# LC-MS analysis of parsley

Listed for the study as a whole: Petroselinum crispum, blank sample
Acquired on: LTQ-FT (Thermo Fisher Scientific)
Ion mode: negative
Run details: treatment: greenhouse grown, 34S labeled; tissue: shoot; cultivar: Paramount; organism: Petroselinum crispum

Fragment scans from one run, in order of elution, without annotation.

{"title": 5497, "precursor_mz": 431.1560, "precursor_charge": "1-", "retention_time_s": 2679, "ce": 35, "peak_list": [[404.111, 284], [400.296, 329], [389.092, 277], [388.270, 457], [387.093, 756], [386.167, 303], [373.995, 197], [373.331, 233], [371.308, 295], [370.400, 194], [360.280, 385], [312.265, 356], [311.149, 237], [270.133, 344], [269.233, 1000], [252.237, 590], [251.170, 258], [161.045, 402]]}

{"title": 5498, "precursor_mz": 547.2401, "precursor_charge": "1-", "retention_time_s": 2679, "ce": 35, "peak_list": [[530.394, 28], [529.292, 449], [528.256, 1000], [513.240, 25], [512.294, 35], [511.514, 25], [503.159, 56], [501.289, 68], [487.335, 47], [429.320, 28], [426.187, 15], [415.347, 15], [385.227, 39], [371.341, 53], [325.179, 16], [311.065, 71], [193.082, 18], [174.978, 33]]}

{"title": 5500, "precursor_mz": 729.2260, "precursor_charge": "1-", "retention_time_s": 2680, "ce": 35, "peak_list": [[711.253, 664], [710.406, 553], [699.255, 274], [685.303, 1000], [684.380, 353], [683.207, 195], [667.157, 250], [655.283, 170], [642.290, 229], [639.154, 356], [606.273, 209], [605.109, 203], [567.125, 606], [553.332, 635], [552.420, 404], [519.242, 193], [417.348, 181], [283.018, 278]]}

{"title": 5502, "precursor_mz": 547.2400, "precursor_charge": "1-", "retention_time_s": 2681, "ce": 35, "peak_list": [[529.287, 479], [528.255, 1000], [512.261, 39], [511.041, 41], [503.181, 46], [500.988, 84], [487.290, 138], [459.227, 19], [429.316, 34], [415.301, 26], [385.178, 104], [371.239, 89], [325.262, 21], [311.016, 103], [293.165, 34], [193.075, 22], [174.933, 32], [173.126, 20]]}

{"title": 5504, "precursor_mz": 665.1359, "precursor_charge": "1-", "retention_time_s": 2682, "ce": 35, "peak_list": [[647.374, 531], [646.255, 259], [629.267, 69], [621.358, 248], [620.266, 54], [619.209, 100], [605.363, 80], [604.674, 39], [603.352, 116], [521.391, 57], [506.445, 47], [503.202, 40], [489.414, 1000], [488.377, 392], [487.252, 129], [471.467, 57], [345.160, 48], [327.269, 37]]}

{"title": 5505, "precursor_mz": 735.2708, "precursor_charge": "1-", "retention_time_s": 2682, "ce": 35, "peak_list": [[717.490, 363], [716.830, 257], [712.565, 85], [691.287, 354], [675.290, 92], [648.247, 77], [633.066, 109], [615.213, 79], [612.304, 76], [591.397, 136], [573.269, 148], [559.374, 83], [555.183, 179], [437.277, 80], [417.148, 378], [399.145, 1000], [335.148, 175], [285.064, 90]]}

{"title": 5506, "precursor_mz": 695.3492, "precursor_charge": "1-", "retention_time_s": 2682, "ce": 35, "peak_list": [[677.365, 1000], [676.508, 207], [665.307, 102], [659.361, 56], [651.331, 543], [650.394, 117], [635.534, 114], [634.778, 67], [563.235, 234], [545.153, 61], [533.297, 70], [519.406, 994], [501.287, 118], [433.153, 113], [415.189, 72], [357.334, 100], [339.252, 56], [269.033, 115]]}

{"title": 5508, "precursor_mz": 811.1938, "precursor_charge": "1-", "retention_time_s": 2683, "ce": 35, "peak_list": [[793.199, 25], [792.379, 16], [767.141, 1000], [703.219, 13], [673.112, 15], [635.332, 13], [634.218, 14], [605.269, 18], [563.282, 15]]}

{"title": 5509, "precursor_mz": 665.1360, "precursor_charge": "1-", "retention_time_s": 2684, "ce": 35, "peak_list": [[647.355, 452], [646.347, 241], [629.342, 84], [628.561, 45], [621.203, 198], [619.208, 83], [605.228, 154], [603.460, 127], [602.399, 40], [543.296, 28], [521.214, 28], [503.351, 34], [489.440, 1000], [488.532, 454], [487.345, 103], [471.278, 73], [345.203, 36], [301.033, 34]]}

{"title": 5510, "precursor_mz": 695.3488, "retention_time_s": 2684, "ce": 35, "peak_list": [[677.373, 753], [676.625, 166], [665.382, 33], [659.330, 50], [651.151, 1000], [635.279, 101], [634.203, 33], [633.183, 30], [615.435, 54], [563.206, 149], [559.505, 33], [519.232, 868], [501.389, 107], [433.183, 53], [357.378, 59], [339.284, 31], [321.304, 30], [269.116, 124]]}

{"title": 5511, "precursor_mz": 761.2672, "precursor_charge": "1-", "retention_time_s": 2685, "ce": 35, "peak_list": [[743.391, 208], [731.553, 79], [725.311, 761], [717.612, 151], [716.937, 245], [715.286, 85], [714.317, 105], [701.404, 90], [643.466, 95], [641.397, 83], [599.340, 228], [598.649, 169], [597.414, 113], [563.365, 92], [553.170, 1000], [535.780, 77], [417.162, 84], [399.240, 133]]}

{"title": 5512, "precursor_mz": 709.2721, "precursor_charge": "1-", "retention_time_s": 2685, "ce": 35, "peak_list": [[691.422, 1000], [690.768, 164], [679.243, 109], [677.256, 745], [673.362, 89], [665.420, 65], [659.315, 370], [649.216, 159], [647.263, 108], [641.109, 30], [633.391, 34], [631.152, 35], [629.321, 30], [615.327, 27], [545.164, 39], [533.314, 329], [515.366, 113], [269.027, 38]]}

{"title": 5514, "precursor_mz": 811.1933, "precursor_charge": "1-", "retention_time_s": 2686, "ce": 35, "peak_list": [[793.254, 11], [792.389, 10], [767.247, 1000], [703.196, 11], [634.382, 15], [605.303, 13]]}

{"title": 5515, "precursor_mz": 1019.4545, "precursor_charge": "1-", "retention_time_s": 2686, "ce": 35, "peak_list": [[1001.423, 50], [957.386, 21], [843.478, 1000], [842.839, 120], [841.298, 11], [825.506, 18]]}

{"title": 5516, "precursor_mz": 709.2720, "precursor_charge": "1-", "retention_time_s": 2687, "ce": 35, "peak_list": [[691.229, 1000], [679.287, 87], [677.257, 540], [673.424, 78], [665.345, 50], [659.212, 234], [649.232, 120], [647.320, 65], [641.213, 32], [633.364, 33], [631.341, 24], [617.295, 26], [615.330, 26], [545.122, 21], [533.413, 256], [515.302, 73], [384.182, 21], [269.041, 31]]}

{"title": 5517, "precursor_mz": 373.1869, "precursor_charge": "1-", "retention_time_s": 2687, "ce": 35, "peak_list": [[358.155, 316], [356.115, 171], [343.229, 444], [329.106, 569], [327.255, 349], [325.101, 432], [317.080, 240], [314.147, 297], [313.252, 383], [311.281, 1000], [299.256, 224], [278.953, 312], [249.261, 252], [239.181, 187], [207.090, 162], [203.121, 176], [183.051, 178], [179.107, 198]]}

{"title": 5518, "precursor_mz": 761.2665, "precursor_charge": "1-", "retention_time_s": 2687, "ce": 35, "peak_list": [[743.219, 250], [742.003, 80], [730.333, 57], [725.232, 933], [717.305, 85], [716.250, 88], [714.341, 72], [713.228, 60], [701.377, 119], [599.352, 305], [598.629, 88], [597.431, 108], [596.801, 51], [579.319, 53], [553.192, 1000], [399.298, 49], [319.211, 52], [318.206, 122]]}

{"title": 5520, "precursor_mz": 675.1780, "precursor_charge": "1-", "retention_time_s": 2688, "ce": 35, "peak_list": [[657.269, 972], [656.339, 247], [643.181, 451], [631.321, 329], [630.209, 296], [615.293, 1000], [613.554, 181], [599.295, 240], [585.242, 336], [553.255, 239], [513.227, 761], [512.233, 202], [511.177, 307], [487.168, 296], [383.153, 698], [363.161, 202], [345.383, 289], [343.157, 444]]}

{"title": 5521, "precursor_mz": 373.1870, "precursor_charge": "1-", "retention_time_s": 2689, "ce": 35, "peak_list": [[358.070, 142], [355.735, 333], [354.955, 219], [343.051, 445], [341.240, 57], [330.871, 61], [329.039, 226], [327.215, 74], [313.324, 1000], [281.039, 41], [248.957, 61], [233.247, 79], [231.151, 49], [215.085, 77], [182.849, 66], [178.974, 260], [164.807, 95], [143.161, 42]]}

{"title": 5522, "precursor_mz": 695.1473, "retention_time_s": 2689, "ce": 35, "peak_list": [[677.391, 268], [676.231, 116], [659.298, 22], [651.170, 1000], [635.437, 30], [633.299, 11], [615.644, 13], [563.183, 91], [533.353, 13], [532.281, 10], [519.285, 387], [518.677, 35], [501.404, 30], [357.301, 23], [339.232, 13], [269.157, 42]]}

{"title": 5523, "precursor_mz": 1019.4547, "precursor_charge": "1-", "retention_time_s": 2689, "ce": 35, "peak_list": [[1001.385, 42], [957.311, 12], [843.362, 1000], [825.500, 12]]}

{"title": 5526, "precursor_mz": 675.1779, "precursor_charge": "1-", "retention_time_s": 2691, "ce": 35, "peak_list": [[657.183, 413], [643.435, 116], [630.899, 491], [629.503, 156], [627.513, 113], [615.358, 1000], [587.221, 92], [585.107, 210], [564.375, 87], [555.321, 89], [513.246, 438], [511.196, 240], [491.268, 88], [487.350, 99], [447.250, 107], [383.193, 733], [345.088, 99], [343.147, 174]]}

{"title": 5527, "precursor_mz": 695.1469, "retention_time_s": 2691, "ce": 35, "peak_list": [[677.362, 489], [676.257, 158], [665.402, 30], [662.203, 19], [659.198, 30], [658.280, 23], [651.301, 1000], [650.565, 129], [635.362, 76], [634.398, 41], [563.168, 160], [545.342, 18], [533.358, 28], [519.336, 636], [509.029, 15], [501.292, 53], [357.403, 24], [269.179, 77]]}

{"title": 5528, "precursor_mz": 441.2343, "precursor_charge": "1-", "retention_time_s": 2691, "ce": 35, "peak_list": [[397.231, 130], [395.184, 1000], [365.261, 489], [339.135, 174], [337.141, 84], [324.923, 91], [321.176, 186], [308.149, 475], [293.189, 91], [278.227, 91], [277.311, 97], [240.999, 97], [233.290, 175], [219.129, 85], [193.090, 177], [181.093, 103], [162.925, 153], [143.004, 97]]}

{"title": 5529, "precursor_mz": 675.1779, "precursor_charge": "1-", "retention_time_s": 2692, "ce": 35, "peak_list": [[658.214, 424], [657.314, 321], [653.872, 168], [644.403, 168], [643.531, 159], [632.138, 140], [616.228, 473], [615.418, 1000], [587.542, 145], [586.582, 244], [572.643, 172], [556.199, 132], [514.296, 410], [513.343, 486], [511.157, 492], [506.998, 194], [477.073, 220], [343.069, 137]]}

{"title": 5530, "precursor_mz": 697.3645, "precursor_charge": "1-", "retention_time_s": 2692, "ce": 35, "peak_list": [[679.396, 1000], [678.325, 320], [667.498, 99], [653.261, 259], [652.164, 64], [649.453, 66], [637.347, 120], [636.316, 42], [635.347, 40], [617.471, 75], [609.236, 37], [579.485, 35], [564.168, 27], [521.321, 548], [520.472, 204], [519.236, 35], [503.474, 70], [359.380, 118]]}

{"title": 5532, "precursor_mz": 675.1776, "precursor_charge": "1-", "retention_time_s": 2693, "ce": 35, "peak_list": [[658.367, 1000], [657.307, 519], [644.203, 294], [643.108, 281], [640.340, 327], [632.112, 697], [616.417, 921], [615.681, 620], [600.373, 191], [588.131, 324], [586.149, 268], [556.490, 309], [521.360, 208], [514.283, 990], [513.396, 482], [496.375, 217], [488.131, 283], [418.303, 433]]}

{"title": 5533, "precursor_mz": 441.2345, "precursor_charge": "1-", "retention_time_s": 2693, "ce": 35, "peak_list": [[424.467, 62], [423.229, 74], [409.039, 62], [395.237, 1000], [383.277, 85], [381.209, 59], [379.061, 46], [353.332, 69], [339.420, 69], [337.748, 61], [321.372, 136], [308.166, 202], [295.328, 163], [216.866, 60], [192.947, 217], [175.066, 72], [163.014, 172], [149.005, 75]]}

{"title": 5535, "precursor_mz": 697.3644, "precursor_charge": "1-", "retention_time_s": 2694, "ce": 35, "peak_list": [[679.461, 1000], [678.549, 358], [667.308, 94], [661.529, 38], [653.193, 169], [652.257, 65], [649.450, 90], [637.394, 150], [636.424, 42], [635.326, 43], [617.437, 88], [609.124, 50], [561.458, 61], [535.090, 36], [521.395, 566], [520.571, 124], [503.396, 89], [359.302, 160]]}

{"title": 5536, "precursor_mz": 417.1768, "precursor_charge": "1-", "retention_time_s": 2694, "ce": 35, "peak_list": [[403.386, 189], [399.266, 1000], [397.234, 211], [389.228, 392], [373.396, 673], [369.431, 112], [358.300, 121], [338.380, 110], [331.268, 167], [296.897, 306], [288.859, 99], [285.084, 531], [284.221, 181], [255.051, 661], [242.044, 121], [240.849, 223], [237.175, 524], [153.110, 121]]}
